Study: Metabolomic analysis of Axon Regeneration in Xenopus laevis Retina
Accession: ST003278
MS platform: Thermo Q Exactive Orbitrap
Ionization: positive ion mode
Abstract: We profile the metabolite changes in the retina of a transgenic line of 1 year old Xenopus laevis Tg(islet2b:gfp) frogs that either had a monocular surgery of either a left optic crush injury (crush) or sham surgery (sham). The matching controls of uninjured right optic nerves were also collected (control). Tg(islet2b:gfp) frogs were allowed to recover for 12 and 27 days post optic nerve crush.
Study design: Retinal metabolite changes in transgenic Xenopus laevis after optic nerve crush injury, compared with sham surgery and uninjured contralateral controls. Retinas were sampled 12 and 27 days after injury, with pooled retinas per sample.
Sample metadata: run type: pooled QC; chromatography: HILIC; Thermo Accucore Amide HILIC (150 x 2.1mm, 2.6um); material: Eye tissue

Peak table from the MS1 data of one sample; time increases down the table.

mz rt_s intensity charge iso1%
105.0435 307 5.3e4 - -
412.2085 307 4.3e4 - -
422.1929 307 4.0e4 - -
382.1616 307 3.7e4 - -
542.2865 307 3.6e4 - -
104.1357 309 6.9e4 - -
138.1257 309 3.8e4 - -
189.0520 310 6.1e4 - -
232.1150 311 6.0e5 - -
273.1664 311 5.6e5 1 14
132.0031 311 4.7e5 - -
158.9637 311 4.0e5 - -
182.0855 311 3.1e5 - -
215.1249 311 2.6e5 1 10
106.9507 311 2.5e5 - -
217.1041 311 2.5e5 1 10
172.9793 311 2.4e5 - -
150.0580 311 1.8e5 - -
174.9376 311 1.8e5 - -
242.9248 311 1.6e5 - -
255.1559 311 1.2e5 - -
121.9744 311 1.1e5 - -
173.0781 311 1.0e5 - -
182.0809 311 1.0e5 - -
188.9532 311 1.0e5 - -
313.1976 311 7.8e4 - -
256.9403 311 7.7e4 - -
198.0595 311 6.4e4 - -
146.1649 311 6.3e4 - -
271.1508 311 6.3e4 - -
167.1103 311 5.9e4 - -
176.0654 311 5.9e4 - -
271.1299 311 5.7e4 - -
120.9662 311 5.6e4 - -
231.0988 311 5.5e4 - -
204.2196 311 5.4e4 - -
232.8960 311 5.3e4 - -
213.1092 311 5.2e4 - -
261.1302 311 3.9e4 - -
165.0132 311 3.8e4 - -
257.1352 311 3.5e4 - -
187.0937 311 3.5e4 - -
146.0186 312 1.8e5 - -
240.9664 312 1.1e5 - -
80.9483 314 1.5e5 - -
126.0217 314 1.0e5 - -
82.9453 314 5.9e4 - -
169.9853 314 5.3e4 - -
81.0452 316 3.8e5 - -
199.9902 317 8.5e4 1 8
179.1482 317 6.9e4 - -
223.1120 317 3.9e4 - -
214.0057 317 3.6e4 - -
90.9770 318 3.3e5 - -
123.0790 318 3.1e5 - -
226.9509 320 3.8e5 - -
105.1042 320 8.5e4 - -
106.9507 320 6.8e4 - -
88.1125 320 4.8e4 - -
80.9483 320 4.6e4 - -
158.9637 321 4.0e5 - -
232.1150 321 2.7e5 - -
104.9924 321 1.8e5 - -
118.0863 321 1.5e5 - -
182.0856 321 1.4e5 - -
169.9854 321 1.1e5 - -
135.0026 321 1.0e5 - -
222.1695 321 9.3e4 - -
143.0482 321 8.0e4 - -
148.0035 321 7.4e4 - -
126.0218 321 6.7e4 - -
186.9950 321 3.9e4 - -
322.9694 321 3.8e4 - -
104.1090 323 1.8e5 - -
104.0787 323 4.6e4 - -
104.1104 323 4.1e4 - -
104.1117 323 3.7e4 - -
104.1175 323 3.5e4 - -
211.0119 323 6.1e4 - -
226.9509 324 6.0e5 1 3
210.1331 324 2.4e5 - -
240.9665 324 2.2e5 1 6
255.1560 324 1.1e5 1 13
294.9382 324 9.6e4 - -
308.9537 324 8.6e4 1 6
216.9222 324 6.1e4 - -
376.9410 324 5.7e4 - -
237.9726 324 5.1e4 - -
362.9253 324 4.1e4 - -
305.9599 324 3.8e4 - -
90.9770 325 5.8e5 - -
158.9638 325 4.1e5 1 2
116.0707 325 7.0e4 - -
144.9819 329 2.5e5 - -
113.1074 329 1.5e5 - -
81.0452 329 4.2e4 - -
79.9902 330 3.2e5 - -
158.9638 331 1.8e5 - -
81.0452 331 4.9e4 - -
106.0865 331 3.8e4 - -
158.9638 334 2.3e5 - -
166.1071 334 1.9e5 - -
113.1075 334 1.6e5 - -
116.0707 334 8.1e4 - -
122.0812 334 6.6e4 1 5
172.9795 339 5.8e4 - -
138.1218 345 7.8e4 - -
90.9770 345 6.8e4 - -
154.0584 348 7.9e4 - -
74.0970 350 4.6e5 1 3
144.9819 351 3.8e5 - -
154.0584 351 2.4e5 - -
105.1105 351 2.2e5 - -
215.1250 351 8.6e4 - -
204.1227 351 7.8e4 1 10
166.1071 351 4.2e4 - -
104.0709 352 5.2e4 - -
278.0665 352 3.8e4 2 40
132.0766 354 4.0e5 - -
102.0916 355 6.3e4 - -
86.0969 355 5.4e4 - -
217.1042 358 1.2e5 - -
154.0584 361 3.9e5 - -
113.1074 362 3.0e5 - -
79.9902 362 4.3e4 - -
102.0916 363 6.5e4 1 9
86.0969 363 4.4e4 - -
232.1151 364 3.0e5 - -
102.1280 367 2.4e5 1 7
75.1003 367 1.7e5 - -
83.0609 367 5.7e4 - -
144.9819 367 5.3e5 - -
132.0766 367 4.9e5 - -
113.1075 367 4.2e5 1 7
217.1043 367 2.3e5 1 8
331.2083 367 2.0e5 1 16
313.1978 367 1.9e5 1 17
215.1250 367 1.6e5 1 9
196.2056 367 1.5e5 1 13
256.2993 367 1.3e5 1 18
271.1510 367 1.0e5 1 12
111.0918 367 9.7e4 - -
182.1901 367 9.7e4 1 14
130.1589 367 9.4e4 1 9
261.1303 367 8.7e4 1 11
305.1564 367 6.1e4 - -
173.0782 367 5.9e4 - -
304.2992 367 5.8e4 1 23
114.1278 367 5.1e4 1 9
352.1816 367 5.1e4 - -
296.2425 367 5.1e4 1 15
279.0927 367 5.0e4 1 20
298.3098 367 5.0e4 1 20
196.1441 367 4.5e4 - -
125.1073 367 4.4e4 - -
341.2655 367 4.4e4 1 19
349.1825 367 4.0e4 1 14
100.1124 367 3.8e4 - -
250.2007 367 3.7e4 - -
240.1800 367 3.6e4 1 11
315.1771 367 3.5e4 - -
97.0764 367 3.5e4 - -
198.0870 367 3.5e4 - -
203.2226 370 5.3e5 1 11
102.1280 374 1.8e5 1 7
352.1816 374 5.9e4 1 24
173.0782 374 5.2e4 - -
83.0609 374 5.1e4 - -
114.1278 374 4.2e4 - -
232.1151 375 2.0e5 1 8
144.9819 375 1.3e5 - -
111.0918 375 9.9e4 1 6
255.1561 375 9.7e4 1 12
102.0916 375 7.4e4 - -
146.9801 375 5.9e4 - -
296.2425 375 5.0e4 - -
86.0969 375 4.4e4 - -
196.1441 375 3.7e4 - -
105.0426 376 2.5e5 - -
105.1106 379 1.2e5 1 4
332.3304 379 5.2e4 1 26
255.1561 379 5.0e4 1 15
79.9902 379 4.7e4 - -
83.0609 379 3.5e4 - -
74.0970 381 5.6e5 - -
105.0426 388 5.7e5 1 9
79.9903 389 1.1e5 - -
102.0916 389 1.1e5 1 5
83.0609 389 9.4e4 - -
113.1075 389 7.7e4 - -
86.0969 389 7.0e4 - -
74.0970 390 2.2e5 - -
105.0425 391 1.5e5 - -
74.0970 397 7.3e4 - -
232.1151 398 4.9e4 - -
102.0916 398 7.8e4 1 5
113.1075 398 6.8e4 - -
79.9902 398 6.5e4 1 3
86.0969 398 5.9e4 1 6
83.0609 398 5.7e4 - -
232.1151 400 4.3e4 - -
113.1075 405 6.4e4 - -
113.1075 407 1.1e5 1 7
232.1151 407 6.4e4 1 8
102.0916 408 5.1e4 - -
105.1106 408 3.9e4 - -
284.3305 408 2.5e5 1 20
256.2993 408 4.2e4 1 17
217.1043 409 3.5e4 1 11
105.0426 410 3.9e5 - -
74.0970 410 1.9e5 - -
104.1072 412 3.0e5 - -
105.0425 414 4.7e5 1 4
102.0916 414 6.2e4 - -
83.0609 414 5.2e4 - -
86.0969 414 3.9e4 - -
104.1072 416 3.2e5 - -
105.0426 416 1.8e5 - -
113.1075 419 8.4e4 - -
102.0916 422 1.1e5 - -
86.0969 422 5.2e4 - -
83.0609 422 3.9e4 - -
79.9902 422 3.9e4 - -
113.1075 425 1.4e5 1 7
83.0609 425 7.8e4 - -
79.9902 425 6.4e4 - -
105.1106 425 5.5e4 - -
102.1280 425 4.3e4 1 6
111.0918 425 3.8e4 - -
106.0459 425 3.6e4 - -
104.1072 427 1.7e5 - -
284.3305 431 3.0e5 1 20
273.1666 431 2.5e5 1 13
113.1075 431 1.7e5 1 8
217.1043 431 7.7e4 1 8
256.2993 431 4.9e4 1 18
255.1561 431 4.6e4 - -
337.1456 431 4.6e4 1 18
232.1151 431 4.3e4 1 10
331.2084 431 4.0e4 1 18
203.1751 431 3.7e4 1 13
284.3306 434 2.7e5 1 20
273.1666 434 2.3e5 1 12
113.1075 434 1.5e5 1 8
144.9820 434 1.0e5 1 4
217.1043 434 6.8e4 - -
313.1979 434 6.6e4 - -
215.1251 434 5.3e4 - -
255.1562 434 4.8e4 - -
256.2994 434 4.3e4 - -
337.1457 434 4.2e4 1 22
104.1072 439 1.7e5 1 4
105.0426 439 1.6e5 - -
284.3305 440 2.8e5 1 20
113.1075 440 2.0e5 1 7
144.9819 440 1.1e5 1 3
217.1043 440 6.5e4 1 10
215.1250 440 6.1e4 1 10
255.1561 440 4.9e4 1 13
256.2993 440 4.6e4 1 19
203.1751 440 4.3e4 - -
337.1456 440 3.8e4 1 27
111.0918 440 3.6e4 - -
102.0916 443 4.9e4 - -
74.0970 449 1.0e5 - -
102.0916 452 5.9e4 - -
284.3305 452 1.5e5 1 20
273.1665 452 1.3e5 - -
144.9819 452 4.2e4 1 6
217.1042 452 3.7e4 1 10
215.1250 452 3.6e4 1 10
113.1075 457 1.5e5 - -
86.0969 457 6.9e4 1 5
83.0609 457 6.3e4 - -
79.9902 457 5.4e4 - -
111.0918 457 3.9e4 1 5
284.3305 461 1.3e5 1 19
105.0425 461 9.2e4 - -
74.0970 461 7.8e4 - -
83.0609 469 1.3e5 1 3
105.1106 469 1.2e5 - -
86.0969 469 1.1e5 - -
79.9902 469 9.9e4 - -
111.0918 469 7.3e4 - -
106.0459 469 6.7e4 - -
102.1280 469 6.5e4 1 7
75.1004 469 4.8e4 - -
97.0764 469 4.8e4 - -
331.2084 469 3.6e4 - -
284.3306 471 2.6e5 1 20
273.1666 471 1.9e5 1 12
313.1978 471 5.1e4 1 16
337.1456 471 4.5e4 1 20
125.1073 471 4.1e4 - -
255.1561 471 3.9e4 1 15
256.2993 471 3.7e4 1 21
215.1251 471 3.7e4 - -
74.0970 472 1.8e5 - -
83.0609 473 8.3e4 - -
105.1106 473 4.6e4 - -
104.1072 476 1.3e5 - -
105.0425 477 5.4e4 - -
102.0916 480 1.7e5 1 6
113.1075 480 1.5e5 1 7
284.3305 480 1.2e5 1 21
83.0609 480 7.8e4 - -
79.9902 480 6.7e4 - -
105.1106 480 6.7e4 - -
86.0969 480 6.2e4 1 5
111.0918 480 4.3e4 - -
102.1280 480 4.2e4 - -
106.0459 480 3.5e4 - -
104.1072 483 8.6e4 - -
113.1075 485 1.7e5 1 9
83.0609 485 1.2e5 - -
79.9902 485 8.0e4 1 2
86.0969 485 7.8e4 1 6
102.0916 486 2.5e5 1 5
273.1666 486 1.6e5 1 12
284.3305 486 1.6e5 1 19
111.0918 486 6.4e4 1 9
313.1978 486 5.2e4 1 15
102.1280 486 4.9e4 1 4
217.1043 486 3.8e4 - -
331.2083 486 3.6e4 1 19
104.1072 487 4.1e5 1 14
217.1043 490 4.5e4 - -
215.1251 490 3.7e4 - -
144.9819 490 3.5e4 - -
255.1561 490 3.7e4 1 14
113.1075 491 2.6e5 - -
83.0609 491 1.2e5 - -
86.0969 491 8.2e4 - -
79.9903 491 7.9e4 - -
102.1280 491 4.9e4 - -
105.1106 491 4.8e4 - -
97.0764 491 4.7e4 - -
106.0459 491 4.2e4 - -
75.1004 491 4.2e4 - -
284.3305 494 1.8e5 1 21
113.1075 494 1.6e5 - -
105.0426 494 9.7e4 - -
104.1072 494 1.8e5 - -
144.9819 494 5.3e4 - -
113.1075 495 1.3e5 - -
104.1072 497 3.1e5 - -
104.1072 499 3.4e5 1 10
83.0608 499 4.2e4 - -
102.0916 500 2.0e5 1 5
113.1075 500 1.6e5 1 6
273.1666 500 1.4e5 - -
284.3305 500 1.2e5 1 22
86.0969 500 6.2e4 - -
102.1280 500 3.9e4 1 8
111.0918 500 3.8e4 - -
217.1043 500 3.7e4 1 10
104.1072 502 4.8e5 - -
83.0609 503 8.4e4 1 5
79.9902 503 6.4e4 - -
104.1072 507 2.6e5 - -
83.0609 507 3.9e4 - -
273.1666 508 1.5e5 1 14
284.3305 508 1.4e5 1 21
144.9819 508 6.8e4 - -
313.1978 508 4.5e4 1 14
217.1043 508 4.2e4 - -
215.1250 508 3.5e4 - -
225.0716 508 3.5e4 1 9
104.1073 511 1.5e5 - -
102.0916 511 5.1e4 - -
273.1666 516 2.3e5 1 13
284.3305 516 2.0e5 1 20
144.9819 516 7.4e4 1 4
217.1043 516 6.2e4 1 8
313.1978 516 6.0e4 1 17
215.1250 516 5.0e4 1 11
255.1561 516 4.3e4 1 15
331.2083 516 4.0e4 1 16
111.0918 516 3.9e4 - -
225.0716 516 3.5e4 1 14
113.1075 521 1.7e5 - -
284.3305 521 1.1e5 1 25
273.1666 521 1.1e5 1 13
74.0970 521 8.8e4 - -
105.0426 521 8.7e4 - -
102.0916 521 6.2e4 - -
83.0609 524 1.1e5 - -
79.9903 524 6.6e4 - -
86.0969 524 5.3e4 - -
102.1280 524 3.8e4 - -
105.1106 526 4.0e4 - -
111.0919 526 4.0e4 - -
273.1666 527 1.9e5 1 12
284.3306 527 1.6e5 1 17
313.1979 527 5.6e4 1 16
217.1043 527 5.2e4 1 10
125.1073 527 4.1e4 1 8
331.2084 527 3.7e4 1 14
104.1072 531 1.2e5 - -
74.0970 531 6.6e4 - -
